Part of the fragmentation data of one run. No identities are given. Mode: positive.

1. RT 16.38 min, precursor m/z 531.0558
[165.130, 38.87]
[261.042, 30.98]
[315.162, 28.59]
[349.231, 88.18]
[411.233, 40.38]
[415.272, 24.24]
[469.245, 29.81]
[483.232, 27.56]
[511.418, 76.17]
[512.264, 45.34]
[513.474, 49.63]
[514.309, 33.11]
[515.266, 71.04]
[529.323, 100.00]

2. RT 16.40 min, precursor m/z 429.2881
[261.063, 10.30]
[271.074, 8.06]
[301.073, 12.18]
[309.270, 37.99]
[310.314, 6.66]
[311.272, 100.00]
[324.319, 9.42]
[327.185, 7.71]
[367.162, 8.27]
[371.245, 27.59]
[372.296, 8.83]
[381.372, 10.10]
[410.298, 14.28]
[412.100, 8.23]

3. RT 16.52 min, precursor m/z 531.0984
[347.119, 24.29]
[349.091, 63.04]
[411.340, 23.54]
[447.235, 27.25]
[473.329, 43.95]
[485.266, 46.12]
[486.239, 46.07]
[487.280, 49.58]
[511.432, 26.44]
[512.152, 30.81]
[513.343, 53.47]
[515.165, 67.92]
[528.297, 24.35]
[529.370, 100.00]

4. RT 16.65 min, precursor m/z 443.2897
[147.110, 27.73]
[261.066, 100.00]
[314.301, 36.99]
[344.232, 27.54]
[382.449, 28.08]
[383.225, 42.29]
[385.275, 56.59]
[386.152, 51.17]
[397.037, 27.37]
[398.295, 35.33]
[399.276, 64.11]
[423.246, 39.18]
[425.297, 27.69]
[426.388, 58.74]

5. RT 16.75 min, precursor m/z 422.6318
[134.113, 24.43]
[148.116, 9.34]
[296.166, 3.53]
[321.183, 3.20]
[322.245, 9.18]
[323.235, 3.83]
[336.226, 100.00]
[337.205, 34.13]
[338.238, 4.62]
[350.241, 14.23]
[351.187, 3.77]
[377.322, 5.12]

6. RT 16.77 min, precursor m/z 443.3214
[174.924, 23.46]
[261.137, 75.05]
[284.260, 23.90]
[311.339, 49.39]
[315.169, 55.66]
[317.100, 28.83]
[385.266, 72.22]
[399.201, 100.00]
[416.149, 26.59]
[423.322, 40.26]
[424.315, 55.13]
[426.325, 54.20]
[427.192, 36.77]
[441.206, 29.88]

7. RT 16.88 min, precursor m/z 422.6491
[134.130, 10.08]
[148.084, 13.95]
[162.160, 3.02]
[321.168, 4.59]
[322.244, 8.78]
[336.263, 100.00]
[337.243, 24.90]
[338.286, 4.18]
[350.264, 9.59]
[351.212, 7.61]
[364.237, 3.12]

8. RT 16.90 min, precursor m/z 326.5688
[184.111, 4.61]
[186.206, 100.00]
[187.229, 8.31]
[262.022, 3.71]
[269.074, 3.16]

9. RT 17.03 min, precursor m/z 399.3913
[147.031, 51.76]
[199.045, 50.78]
[217.003, 26.32]
[272.159, 14.98]
[283.200, 17.69]
[296.336, 34.89]
[299.100, 100.00]
[311.279, 40.55]
[341.223, 30.59]
[362.267, 11.68]
[379.306, 14.38]
[380.173, 12.85]
[381.256, 42.80]
[382.287, 15.97]

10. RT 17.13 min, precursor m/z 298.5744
[186.209, 74.22]
[238.049, 11.82]
[242.085, 46.12]
[250.959, 66.46]
[253.239, 16.60]
[254.177, 14.14]
[263.948, 4.14]
[279.206, 100.00]
[282.230, 6.34]

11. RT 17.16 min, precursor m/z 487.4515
[264.130, 58.79]
[287.056, 39.26]
[305.157, 100.00]
[315.098, 36.18]
[367.248, 26.29]
[426.367, 48.66]
[429.212, 56.54]
[430.368, 23.19]
[441.153, 54.20]
[443.264, 26.15]
[453.214, 23.57]
[468.194, 29.35]
[471.242, 50.39]
[485.340, 52.44]

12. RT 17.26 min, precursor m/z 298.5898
[150.022, 42.11]
[170.116, 33.20]
[230.990, 10.42]
[252.146, 21.37]
[253.084, 36.74]
[256.209, 51.90]
[263.990, 13.04]
[268.303, 100.00]
[269.208, 8.08]
[280.053, 5.52]

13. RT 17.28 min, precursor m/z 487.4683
[177.144, 15.98]
[264.061, 17.44]
[305.078, 100.00]
[315.075, 23.67]
[426.356, 15.61]
[429.269, 72.85]
[430.254, 26.44]
[430.426, 15.56]
[440.935, 19.79]
[441.209, 40.09]
[443.110, 21.98]
[469.271, 25.90]
[471.208, 48.05]
[485.375, 45.46]

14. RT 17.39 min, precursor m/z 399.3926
[147.027, 29.69]
[199.026, 30.91]
[201.141, 21.41]
[229.142, 19.93]
[257.171, 26.86]
[283.191, 20.09]
[296.293, 24.40]
[299.066, 45.07]
[311.376, 22.63]
[327.292, 21.78]
[339.255, 100.00]
[340.198, 24.98]
[341.297, 39.70]
[382.148, 25.98]

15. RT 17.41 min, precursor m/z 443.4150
[259.082, 45.75]
[261.105, 100.00]
[263.200, 34.84]
[271.076, 33.72]
[306.792, 41.72]
[309.079, 48.85]
[323.333, 89.01]
[385.281, 46.53]
[399.206, 85.55]
[401.242, 60.25]
[424.407, 55.27]
[425.241, 62.55]
[427.255, 57.08]
[441.263, 45.75]

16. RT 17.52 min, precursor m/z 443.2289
[227.178, 24.76]
[261.078, 100.00]
[271.143, 31.71]
[306.755, 27.95]
[308.680, 23.57]
[311.288, 25.12]
[313.126, 26.76]
[367.399, 24.90]
[385.215, 33.64]
[386.343, 24.13]
[425.182, 42.02]
[426.260, 37.87]
[427.157, 25.27]
[433.179, 36.65]

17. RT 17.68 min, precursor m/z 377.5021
[145.116, 25.34]
[183.123, 19.81]
[205.084, 26.27]
[209.069, 22.23]
[213.206, 26.59]
[251.127, 80.62]
[253.123, 28.78]
[283.194, 38.57]
[290.972, 22.05]
[293.206, 100.00]
[294.132, 26.07]
[307.267, 46.73]
[316.243, 18.49]
[359.063, 23.34]

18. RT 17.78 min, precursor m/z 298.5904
[132.991, 26.22]
[151.084, 41.02]
[156.053, 31.93]
[165.175, 39.89]
[195.022, 21.02]
[198.839, 44.78]
[224.897, 24.60]
[227.240, 27.25]
[268.335, 52.64]
[269.205, 100.00]
[273.959, 20.08]
[274.932, 19.92]
[279.135, 21.77]
[281.928, 23.95]

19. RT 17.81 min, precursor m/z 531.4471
[236.871, 25.05]
[349.072, 59.77]
[359.125, 24.08]
[411.280, 51.61]
[451.243, 23.24]
[473.329, 32.40]
[487.254, 45.21]
[488.815, 23.62]
[509.586, 25.05]
[512.302, 26.95]
[513.132, 32.37]
[514.420, 37.65]
[515.293, 86.38]
[529.420, 100.00]

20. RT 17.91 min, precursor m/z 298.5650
[116.959, 30.20]
[175.084, 24.35]
[181.209, 24.77]
[195.085, 69.24]
[198.835, 43.53]
[205.210, 29.71]
[229.272, 30.81]
[240.224, 33.54]
[268.053, 29.25]
[278.272, 25.83]
[279.141, 100.00]
[279.824, 47.88]
[281.174, 38.67]
[294.710, 31.47]

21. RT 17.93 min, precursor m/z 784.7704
[266.867, 41.31]
[504.265, 81.64]
[520.340, 48.12]
[597.353, 46.48]
[601.304, 71.88]
[602.454, 58.54]
[603.506, 100.00]
[604.512, 75.10]
[677.410, 90.28]
[721.460, 84.18]
[722.408, 55.13]
[743.526, 44.95]
[763.422, 38.55]
[779.463, 47.34]

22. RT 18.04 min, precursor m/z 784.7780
[436.240, 54.79]
[602.380, 54.25]
[603.455, 51.51]
[643.402, 50.78]
[691.210, 65.97]
[713.213, 70.46]
[750.428, 51.95]
[753.116, 88.72]
[758.586, 54.05]
[763.714, 50.68]
[767.195, 56.15]
[767.512, 100.00]
[775.626, 97.17]
[781.609, 53.37]

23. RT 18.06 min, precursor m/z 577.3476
[239.084, 22.01]
[265.264, 17.79]
[319.199, 14.67]
[393.190, 18.36]
[495.232, 14.92]
[536.919, 22.09]
[553.052, 20.46]
[556.904, 18.10]
[557.420, 16.65]
[558.405, 24.07]
[559.270, 15.78]
[560.344, 16.70]
[561.147, 21.39]
[575.388, 100.00]

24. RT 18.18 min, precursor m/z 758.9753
[503.423, 33.59]
[573.421, 33.11]
[660.554, 33.30]
[670.296, 41.38]
[713.866, 38.57]
[716.418, 41.36]
[732.429, 44.97]
[739.287, 100.00]
[739.848, 68.85]
[740.429, 39.97]
[741.160, 38.96]
[741.511, 33.37]
[744.024, 62.26]
[756.467, 52.98]

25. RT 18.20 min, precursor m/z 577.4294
[265.249, 100.00]
[311.019, 45.92]
[313.220, 61.72]
[393.135, 47.61]
[496.069, 50.98]
[504.274, 44.73]
[514.663, 54.49]
[515.509, 56.79]
[517.491, 49.80]
[530.211, 50.39]
[558.171, 70.90]
[558.895, 51.86]
[559.294, 96.09]
[566.702, 48.90]

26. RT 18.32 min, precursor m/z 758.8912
[429.070, 80.32]
[488.366, 61.47]
[495.459, 58.94]
[503.047, 91.60]
[557.907, 57.86]
[693.504, 100.00]
[711.110, 61.52]
[711.294, 77.34]
[720.807, 67.48]
[738.850, 95.26]
[740.471, 59.47]
[740.720, 59.28]
[741.635, 73.05]
[757.363, 62.60]

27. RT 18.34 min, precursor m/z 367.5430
[187.115, 21.64]
[225.120, 29.22]
[227.166, 100.00]
[228.147, 24.65]
[229.213, 38.57]
[239.154, 18.51]
[251.175, 18.68]
[253.117, 22.67]
[265.195, 32.10]
[271.126, 23.17]
[307.211, 17.71]
[321.204, 83.45]
[322.156, 18.49]
[349.230, 28.56]

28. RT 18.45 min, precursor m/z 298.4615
[197.074, 32.32]
[199.879, 100.00]
[221.059, 30.69]
[222.834, 41.09]
[239.059, 53.32]
[261.166, 68.99]
[269.104, 68.51]
[273.835, 48.85]
[275.760, 47.68]
[277.792, 50.83]
[279.053, 37.62]
[279.310, 43.75]
[292.803, 35.86]
[296.804, 39.84]

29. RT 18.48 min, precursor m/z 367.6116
[157.112, 21.58]
[187.163, 33.45]
[225.146, 21.73]
[227.177, 100.00]
[228.126, 46.51]
[229.163, 35.18]
[267.190, 28.25]
[271.110, 22.39]
[297.163, 20.19]
[307.255, 30.30]
[321.220, 75.78]
[322.221, 14.45]
[349.208, 56.20]
[350.147, 16.22]

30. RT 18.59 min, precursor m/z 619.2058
[499.315, 100.00]
[500.350, 38.01]
[519.734, 3.50]
[539.225, 12.30]
[549.179, 4.39]
[555.164, 3.81]
[556.427, 5.58]
[572.664, 9.82]
[573.780, 8.01]
[575.589, 4.05]
[586.459, 4.03]
[587.732, 4.12]
[593.377, 3.56]
[600.153, 3.89]

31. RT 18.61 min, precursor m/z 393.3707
[199.120, 19.46]
[267.123, 22.12]
[268.133, 100.00]
[269.192, 43.43]
[281.120, 17.98]
[323.300, 18.76]
[333.123, 17.53]
[335.224, 49.41]
[374.364, 16.66]
[374.831, 15.44]
[375.799, 25.63]
[376.024, 15.84]
[376.336, 22.44]
[377.290, 24.93]

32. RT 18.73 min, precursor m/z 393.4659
[250.140, 29.49]
[251.199, 24.83]
[267.075, 57.52]
[268.134, 100.00]
[269.109, 62.35]
[277.955, 18.26]
[309.191, 21.03]
[335.203, 24.87]
[336.229, 19.74]
[373.405, 17.18]
[373.792, 17.18]
[374.111, 16.55]
[375.297, 19.93]
[376.207, 30.42]

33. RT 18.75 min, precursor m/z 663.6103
[403.252, 6.92]
[495.220, 27.37]
[543.281, 46.95]
[544.360, 7.92]
[549.279, 9.08]
[551.290, 93.41]
[552.271, 20.48]
[604.908, 6.90]
[607.306, 100.00]
[608.336, 14.56]
[616.489, 11.93]
[617.306, 13.28]
[635.273, 6.98]
[647.421, 10.95]

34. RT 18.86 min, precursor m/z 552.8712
[361.868, 100.00]
[453.243, 21.55]
[473.175, 17.10]
[491.007, 15.30]
[493.225, 17.79]
[494.147, 25.61]
[495.008, 15.93]
[506.143, 19.98]
[519.844, 17.00]
[523.224, 22.49]
[523.470, 14.42]
[523.868, 31.05]
[533.996, 14.22]
[535.156, 14.07]

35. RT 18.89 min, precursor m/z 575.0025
[455.281, 95.26]
[456.267, 33.37]
[513.710, 57.76]
[514.357, 23.89]
[514.682, 25.22]
[527.699, 100.00]
[528.057, 30.03]
[528.629, 37.65]
[528.909, 26.66]
[529.651, 34.74]
[530.013, 22.74]
[534.986, 23.17]
[535.355, 33.89]
[556.642, 28.76]

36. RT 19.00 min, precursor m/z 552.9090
[361.856, 100.00]
[362.899, 20.92]
[491.502, 24.84]
[491.928, 33.50]
[492.298, 35.13]
[492.885, 32.45]
[493.940, 19.21]
[495.180, 21.24]
[521.639, 25.68]
[522.131, 18.91]
[522.587, 21.44]
[523.234, 22.72]
[523.636, 22.47]
[536.181, 29.35]

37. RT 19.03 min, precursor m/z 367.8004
[187.140, 27.42]
[191.080, 16.58]
[225.215, 16.60]
[226.164, 17.54]
[227.148, 100.00]
[228.184, 29.03]
[229.174, 78.86]
[243.135, 17.90]
[253.112, 27.34]
[311.240, 21.52]
[321.230, 48.19]
[322.185, 22.97]
[349.182, 58.84]
[350.229, 27.56]

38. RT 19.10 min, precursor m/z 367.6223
[157.106, 23.77]
[187.165, 22.45]
[225.129, 15.70]
[226.213, 14.15]
[227.169, 100.00]
[228.168, 22.08]
[229.160, 38.82]
[253.190, 19.08]
[271.118, 11.56]
[297.150, 11.24]
[307.198, 17.99]
[321.231, 65.04]
[322.228, 14.81]
[349.226, 33.28]

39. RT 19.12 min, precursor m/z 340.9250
[107.111, 44.95]
[163.093, 66.02]
[191.134, 59.52]
[205.015, 28.61]
[227.281, 28.83]
[231.241, 66.02]
[247.278, 57.42]
[257.196, 42.41]
[285.202, 100.00]
[299.074, 29.03]
[320.712, 28.71]
[321.260, 45.95]
[322.047, 37.28]
[331.164, 29.64]

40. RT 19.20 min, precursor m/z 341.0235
[109.097, 92.09]
[139.122, 50.10]
[149.063, 72.71]
[177.108, 52.25]
[219.264, 68.51]
[227.155, 49.54]
[229.115, 50.49]
[231.063, 71.63]
[251.162, 50.68]
[257.143, 51.37]
[283.129, 49.12]
[297.019, 87.89]
[321.131, 100.00]
[322.152, 58.50]

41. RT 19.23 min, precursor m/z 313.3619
[109.117, 93.36]
[109.868, 79.59]
[123.104, 60.25]
[164.946, 68.95]
[165.120, 83.40]
[172.139, 63.53]
[213.209, 57.67]
[238.803, 66.46]
[239.233, 100.00]
[255.205, 79.49]
[257.279, 98.29]
[268.147, 76.37]
[279.125, 68.16]
[295.007, 78.08]

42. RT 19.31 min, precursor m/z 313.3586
[119.011, 36.67]
[137.117, 87.11]
[173.991, 36.35]
[187.084, 38.70]
[201.160, 35.91]
[227.138, 47.12]
[239.032, 32.03]
[239.237, 35.67]
[257.211, 33.45]
[270.116, 31.49]
[291.272, 33.81]
[293.974, 38.40]
[295.079, 100.00]
[300.803, 48.07]

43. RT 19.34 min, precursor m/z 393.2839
[113.116, 23.12]
[155.053, 20.52]
[170.109, 17.08]
[199.160, 14.56]
[251.116, 14.53]
[253.073, 23.77]
[266.011, 21.56]
[267.133, 40.92]
[268.130, 100.00]
[269.268, 23.84]
[335.239, 29.22]
[375.270, 22.55]
[377.051, 17.52]
[377.456, 22.94]

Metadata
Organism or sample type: Fungi
Mass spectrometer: amaZon X
Preparation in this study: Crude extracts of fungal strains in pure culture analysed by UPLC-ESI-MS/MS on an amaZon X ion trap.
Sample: material: crude extract of pure fungal culture; method: UPLC-ESI-MS/MS, amaZon X; setting: root endosphere isolate
Study: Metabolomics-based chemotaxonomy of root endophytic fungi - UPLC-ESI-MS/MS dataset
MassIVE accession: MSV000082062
